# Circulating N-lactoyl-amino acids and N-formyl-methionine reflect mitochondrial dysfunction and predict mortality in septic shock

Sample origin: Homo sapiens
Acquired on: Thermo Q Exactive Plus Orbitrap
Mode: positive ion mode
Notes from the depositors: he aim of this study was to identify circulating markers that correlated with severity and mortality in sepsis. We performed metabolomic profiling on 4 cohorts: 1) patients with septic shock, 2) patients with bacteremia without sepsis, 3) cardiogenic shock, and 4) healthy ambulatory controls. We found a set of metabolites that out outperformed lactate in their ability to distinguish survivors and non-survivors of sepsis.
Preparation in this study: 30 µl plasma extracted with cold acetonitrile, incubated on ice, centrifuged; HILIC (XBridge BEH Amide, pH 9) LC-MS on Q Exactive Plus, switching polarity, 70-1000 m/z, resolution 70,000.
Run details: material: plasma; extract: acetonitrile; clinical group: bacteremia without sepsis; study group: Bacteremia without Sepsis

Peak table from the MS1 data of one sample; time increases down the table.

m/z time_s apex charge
555.000 351 3.1e5 -
715.957 351 2.8e5 -
135.003 351 2.8e5 -
623.953 351 2.6e5 -
251.137 352 1.1e6 -
172.980 352 7.8e5 -
267.110 352 7.2e5 -
333.139 352 7.1e5 -
251.983 352 5.2e5 -
104.984 352 4.6e5 -
966.024 352 4.2e5 -
244.954 352 3.2e5 -
745.623 352 2.5e5 -
847.064 353 9.9e5 -
652.015 353 9.5e5 -
789.022 353 7.7e5 -
540.991 353 7.4e5 -
499.989 353 6.5e5 -
351.019 353 6.4e5 -
734.018 353 6.3e5 -
693.017 353 6.2e5 -
459.031 353 5.9e5 -
269.050 353 5.1e5 -
582.994 353 5.1e5 -
511.970 353 5.0e5 -
745.998 353 4.8e5 -
278.944 353 3.0e5 -
839.982 353 2.4e5 -
597.512 353 2.2e5 -
152.032 354 1.3e6 -
625.016 354 1.2e6 -
543.013 354 1.2e6 -
84.044 354 1.2e6 -
765.061 354 1.1e6 -
707.019 354 1.1e6 -
611.014 354 1.0e6 -
529.011 354 8.5e5 -
581.992 354 7.8e5 -
441.094 354 7.6e5 -
871.026 354 6.7e5 -
523.097 354 6.6e5 -
663.995 354 6.1e5 -
605.100 354 6.0e5 -
207.014 354 5.6e5 -
687.103 354 4.5e5 -
603.034 354 4.4e5 -
371.020 354 3.3e5 -
541.033 354 3.0e5 -
105.029 356 8.8e5 -
128.948 356 7.4e5 -
105.004 356 6.4e5 -
269.146 356 6.1e5 -
377.028 356 4.9e5 -
775.019 356 4.5e5 -
105.006 356 4.4e5 -
827.999 356 4.1e5 -
187.081 356 4.1e5 -
268.945 356 4.0e5 -
391.997 356 2.4e5 -
282.044 357 8.9e5 -
90.977 357 7.8e5 -
364.047 357 6.3e5 -
446.049 357 3.4e5 -
110.071 357 3.2e5 -
669.003 357 3.1e5 -
104.107 358 8.7e5 -
105.000 358 5.0e5 -
587.001 358 4.5e5 -
504.997 358 3.0e5 -
480.982 358 1.5e5 -
314.020 359 1.1e6 -
481.036 359 1.1e6 -
340.991 359 8.9e5 -
128.949 359 8.6e5 -
563.039 359 8.3e5 -
257.009 359 6.8e5 -
422.994 359 6.4e5 -
232.017 359 5.2e5 -
269.045 359 4.5e5 -
645.041 359 4.0e5 -
197.065 359 3.6e5 -
106.050 359 3.5e5 -
186.966 359 3.3e5 -
396.023 359 3.2e5 -
175.006 359 3.0e5 -
751.005 359 2.7e5 -
478.026 359 2.7e5 -
268.935 359 2.5e5 -
152.020 359 2.4e5 -
123.003 359 2.4e5 -
337.981 359 2.0e5 -
785.031 359 1.5e5 -
104.956 360 8.8e5 -
341.031 360 8.4e5 -
155.043 360 7.9e5 -
259.028 360 7.6e5 -
133.061 360 6.4e5 -
268.851 360 6.2e5 -
186.910 360 4.6e5 -
423.034 360 4.3e5 -
